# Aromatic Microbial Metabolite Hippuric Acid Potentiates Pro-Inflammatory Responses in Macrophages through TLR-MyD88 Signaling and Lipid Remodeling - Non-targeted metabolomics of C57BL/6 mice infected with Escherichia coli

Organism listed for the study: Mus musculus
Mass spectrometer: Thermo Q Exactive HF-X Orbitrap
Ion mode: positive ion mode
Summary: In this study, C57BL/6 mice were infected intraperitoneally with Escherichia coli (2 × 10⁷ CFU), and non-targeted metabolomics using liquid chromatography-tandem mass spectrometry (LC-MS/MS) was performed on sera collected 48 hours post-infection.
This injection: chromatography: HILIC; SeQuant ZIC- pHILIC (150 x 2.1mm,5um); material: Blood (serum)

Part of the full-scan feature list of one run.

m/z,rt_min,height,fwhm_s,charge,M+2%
302.197,2.81,1.4e6,29,1,-
129.064,2.81,1.2e6,4,-,-
188.129,2.81,1.1e6,4,-,-
203.178,2.81,1.1e6,4,-,-
425.017,2.81,1.0e6,3,-,-
442.044,2.81,9.4e5,3,-,-
123.056,2.81,9.0e5,4,-,-
402.213,2.81,8.8e5,4,-,-
84.081,2.81,7.8e5,6,-,-
246.188,2.81,6.5e5,6,-,-
180.066,2.81,5.8e5,6,-,-
173.129,2.81,5.7e5,4,-,-
85.065,2.81,5.6e5,10,-,-
198.113,2.81,4.5e5,9,-,-
180.102,2.81,3.9e5,7,-,-
299.128,2.81,3.6e5,3,-,-
50.795,2.81,3.6e5,4,-,-
176.092,2.81,3.6e5,8,-,-
97.076,2.81,3.6e5,3,-,-
142.123,2.81,3.1e5,8,-,-
50.796,2.81,2.9e5,6,-,-
98.060,2.81,2.7e5,24,-,-
125.071,2.81,2.4e5,10,-,-
112.076,2.81,2.3e5,18,-,-
138.055,2.81,2.2e5,11,-,-
154.087,2.81,2.2e5,14,-,-
113.071,2.81,2.2e5,20,-,-
245.191,2.81,2.1e5,4,-,-
135.105,2.81,1.7e5,10,-,-
114.067,2.81,1.6e5,70,-,-
210.113,2.81,1.6e5,29,-,-
225.185,2.81,1.4e5,164,-,-
168.076,2.83,2.3e6,6,-,-
232.118,2.83,1.4e6,7,-,-
346.171,2.83,6.7e5,3,-,-
158.082,2.83,4.9e5,12,-,-
289.150,2.83,4.8e5,6,-,-
220.119,2.83,3.1e5,9,-,-
127.087,2.83,2.8e5,20,-,-
156.102,2.83,2.2e5,77,-,-
